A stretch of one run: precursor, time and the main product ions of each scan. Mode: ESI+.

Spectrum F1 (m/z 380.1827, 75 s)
120.079 = 100; 126.055 = 19; 148.075 = 16; 207.149 = 18
218.078 = 17; 219.150 = 39; 295.195 = 19; 300.107 = 16
331.215 = 39; 336.182 = 22

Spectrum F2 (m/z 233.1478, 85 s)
88.037 = 38; 110.072 = 40; 130.065 = 37; 148.067 = 39
160.913 = 39; 168.922 = 57; 174.982 = 40; 180.923 = 46
198.926 = 75; 216.941 = 100

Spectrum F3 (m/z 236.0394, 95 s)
116.049 = 16; 134.058 = 15; 138.968 = 15; 144.043 = 28
162.055 = 100; 163.055 = 16; 184.006 = 14; 202.021 = 33
220.031 = 14; 224.025 = 15

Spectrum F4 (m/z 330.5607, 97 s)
162.055 = 100; 163.058 = 12; 202.018 = 15; 220.028 = 14
224.024 = 12; 236.025 = 10; 238.040 = 15; 246.007 = 16
264.018 = 25; 282.028 = 41

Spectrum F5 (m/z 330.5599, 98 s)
144.044 = 16; 162.055 = 100; 202.018 = 17; 208.058 = 18
220.028 = 20; 238.038 = 21; 246.007 = 25; 254.032 = 12
264.017 = 43; 282.030 = 31

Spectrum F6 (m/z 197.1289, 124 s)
116.932 = 16; 120.953 = 39; 138.964 = 43; 140.958 = 21
156.964 = 44; 158.971 = 25; 174.974 = 100; 175.970 = 14
176.978 = 38; 194.983 = 19

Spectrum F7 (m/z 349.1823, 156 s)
110.097 = 18; 143.083 = 18; 168.091 = 22; 197.112 = 18
203.124 = 24; 208.075 = 19; 210.092 = 20; 254.082 = 29
331.130 = 22; 349.182 = 100

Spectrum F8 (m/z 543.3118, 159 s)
86.098 = 25; 110.072 = 21; 128.076 = 19; 129.101 = 22
200.138 = 23; 211.105 = 35; 217.119 = 54; 228.134 = 100
297.125 = 19; 486.215 = 19

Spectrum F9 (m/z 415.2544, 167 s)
110.070 = 27; 120.079 = 19; 131.056 = 19; 157.097 = 100
169.132 = 63; 185.093 = 34; 187.073 = 21; 197.126 = 26
227.138 = 35; 328.223 = 21

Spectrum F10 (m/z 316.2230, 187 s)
130.064 = 25; 132.082 = 44; 142.064 = 19; 144.080 = 56
146.060 = 39; 149.061 = 21; 159.092 = 100; 177.053 = 23
188.071 = 68; 251.024 = 19

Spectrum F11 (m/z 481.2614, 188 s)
110.072 = 4; 120.082 = 4; 129.101 = 4; 130.071 = 4
130.086 = 4; 145.027 = 6; 159.092 = 6; 177.053 = 15
185.166 = 5; 481.262 = 100

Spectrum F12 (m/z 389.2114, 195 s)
110.071 = 50; 116.070 = 60; 120.079 = 82; 130.064 = 46
137.058 = 32; 158.090 = 40; 223.113 = 33; 301.150 = 56
374.203 = 100; 387.234 = 32

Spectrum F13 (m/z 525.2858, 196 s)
86.094 = 14; 110.069 = 20; 116.070 = 17; 120.080 = 16
173.126 = 16; 213.124 = 27; 215.139 = 16; 225.129 = 16
229.163 = 16; 525.287 = 100

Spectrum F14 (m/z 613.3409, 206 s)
110.072 = 10; 129.104 = 11; 136.075 = 9; 159.090 = 12
187.071 = 9; 200.126 = 6; 215.137 = 7; 344.182 = 6
448.213 = 7; 613.341 = 100

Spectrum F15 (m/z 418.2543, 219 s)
100.075 = 79; 130.063 = 20; 132.102 = 45; 158.119 = 26
159.093 = 36; 187.087 = 26; 195.149 = 36; 241.156 = 21
251.141 = 18; 259.165 = 100

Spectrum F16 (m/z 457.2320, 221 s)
120.079 = 31; 124.075 = 22; 126.091 = 12; 144.100 = 14
157.061 = 23; 180.102 = 100; 206.116 = 52; 290.101 = 12
303.171 = 23; 309.180 = 23

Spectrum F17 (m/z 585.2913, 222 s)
116.072 = 9; 120.080 = 11; 122.059 = 8; 126.056 = 6
138.055 = 10; 166.050 = 100; 167.051 = 7; 295.165 = 13
541.266 = 6; 585.291 = 24

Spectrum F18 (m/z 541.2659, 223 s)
126.055 = 10; 138.054 = 10; 144.102 = 22; 166.050 = 37
251.139 = 100; 252.142 = 12; 273.125 = 10; 279.134 = 7
444.213 = 8; 541.266 = 62

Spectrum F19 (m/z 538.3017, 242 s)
120.080 = 5; 163.086 = 46; 164.089 = 8; 181.098 = 44
248.176 = 100; 249.179 = 17; 276.171 = 20; 277.174 = 6
519.415 = 4; 536.442 = 14

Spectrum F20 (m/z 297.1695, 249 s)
116.074 = 38; 124.075 = 46; 136.077 = 94; 164.072 = 72
211.122 = 65; 212.133 = 58; 265.130 = 42; 269.129 = 64
283.145 = 53; 285.160 = 100

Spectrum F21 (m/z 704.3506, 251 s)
180.102 = 33; 263.140 = 38; 283.130 = 56; 301.140 = 43
328.152 = 36; 396.211 = 88; 414.225 = 100; 415.226 = 32
424.207 = 31; 442.221 = 34

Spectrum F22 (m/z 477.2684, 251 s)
120.081 = 20; 229.075 = 24; 333.174 = 18; 334.177 = 20
351.184 = 17; 369.194 = 17; 405.247 = 100; 406.247 = 35
475.316 = 20; 477.268 = 88

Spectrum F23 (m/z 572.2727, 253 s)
86.097 = 17; 120.081 = 15; 175.117 = 14; 184.072 = 15
217.122 = 15; 263.135 = 17; 344.172 = 18; 408.248 = 17
426.185 = 15; 572.271 = 100

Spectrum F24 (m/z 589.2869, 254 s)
136.076 = 11; 239.065 = 14; 239.104 = 13; 249.160 = 19
267.094 = 10; 283.126 = 17; 343.165 = 100; 344.171 = 46
396.211 = 14; 466.234 = 10

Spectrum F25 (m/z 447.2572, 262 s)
81.068 = 5; 118.065 = 5; 134.026 = 7; 136.062 = 7
201.128 = 5; 229.078 = 6; 375.235 = 100; 376.240 = 18
377.245 = 6; 447.257 = 59

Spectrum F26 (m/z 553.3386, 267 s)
184.112 = 26; 206.140 = 9; 254.152 = 12; 297.197 = 100
298.196 = 25; 313.174 = 8; 325.190 = 51; 326.191 = 11
438.273 = 8; 551.349 = 7

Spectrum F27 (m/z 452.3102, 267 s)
109.100 = 33; 110.069 = 74; 116.072 = 33; 137.044 = 33
156.077 = 59; 205.118 = 31; 228.106 = 32; 315.167 = 29
335.181 = 32; 452.312 = 100

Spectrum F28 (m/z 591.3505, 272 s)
105.069 = 2; 117.069 = 3; 191.085 = 4; 233.133 = 17
234.138 = 3; 278.191 = 100; 279.194 = 22; 280.198 = 2

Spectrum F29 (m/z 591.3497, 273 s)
105.070 = 3; 117.070 = 3; 191.086 = 3; 233.133 = 20
234.137 = 4; 278.192 = 100; 279.194 = 21

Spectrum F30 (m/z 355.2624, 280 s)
105.072 = 69; 119.082 = 51; 133.099 = 91; 143.086 = 60
145.100 = 58; 157.102 = 88; 159.116 = 68; 161.132 = 61
171.117 = 50; 213.165 = 100

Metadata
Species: Mus musculus
Mass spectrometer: maXis
Sample: treatment: HMO in drinking water; treatment stage: Treatment; method: C18 reverse phase, positive ESI LC-MS/MS; time: day of treatment: d1; material: feces
